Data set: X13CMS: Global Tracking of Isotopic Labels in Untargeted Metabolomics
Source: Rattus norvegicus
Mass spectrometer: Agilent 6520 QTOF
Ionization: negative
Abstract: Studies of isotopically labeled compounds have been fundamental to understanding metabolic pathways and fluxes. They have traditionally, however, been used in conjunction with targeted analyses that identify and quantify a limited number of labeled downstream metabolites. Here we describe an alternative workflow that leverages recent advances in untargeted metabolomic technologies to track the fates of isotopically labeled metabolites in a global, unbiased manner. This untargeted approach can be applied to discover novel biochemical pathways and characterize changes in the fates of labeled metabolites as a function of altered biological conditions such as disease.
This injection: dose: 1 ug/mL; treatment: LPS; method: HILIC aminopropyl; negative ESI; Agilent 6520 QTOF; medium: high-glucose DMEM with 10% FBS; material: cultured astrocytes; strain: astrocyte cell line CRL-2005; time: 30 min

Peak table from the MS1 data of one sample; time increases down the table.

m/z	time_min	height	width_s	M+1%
670.951	18.98	2.7e3	9	-
683.928	18.98	2.5e3	19	-
646.920	18.98	2.3e3	9	-
216.060	19.00	3.2e3	18	-
273.046	19.00	2.7e3	29	-
411.904	19.00	2.3e3	44	-
133.980	19.01	9.7e3	57	-
235.964	19.01	3.7e3	53	-
271.944	19.01	3.0e3	60	-
375.924	19.01	2.8e3	53	-
145.998	19.01	2.7e3	69	-
482.909	19.01	2.7e3	14	-
307.020	19.01	2.6e3	7	-
258.011	19.03	6.7e3	73	-
373.927	19.03	2.9e3	54	-
300.111	19.03	2.3e3	24	-
320.032	19.04	8.4e3	23	-
216.053	19.04	3.1e3	11	-
167.967	19.06	3.3e3	56	-
564.921	19.06	2.4e3	7	-
165.970	19.07	9.2e3	54	-
543.982	19.07	2.5e3	23	-
344.134	19.11	6.7e3	25	-
233.967	19.11	5.4e3	47	-
269.086	19.11	2.3e3	22	-
577.905	19.12	2.9e3	44	-
329.902	19.12	2.3e3	48	-
532.098	19.12	2.3e3	9	-
276.061	19.14	7.1e3	21	-
320.076	19.14	5.6e3	15	-
517.942	19.14	3.7e3	24	-
293.922	19.14	2.8e3	49	-
110.009	19.14	2.5e3	23	-
294.095	19.14	2.4e3	30	-
257.074	19.15	5.0e3	45	-
214.035	19.15	3.5e3	20	-
371.143	19.15	2.5e3	16	-
331.899	19.15	2.4e3	46	-
329.135	19.15	2.3e3	15	-
304.132	19.17	9.0e3	23	-
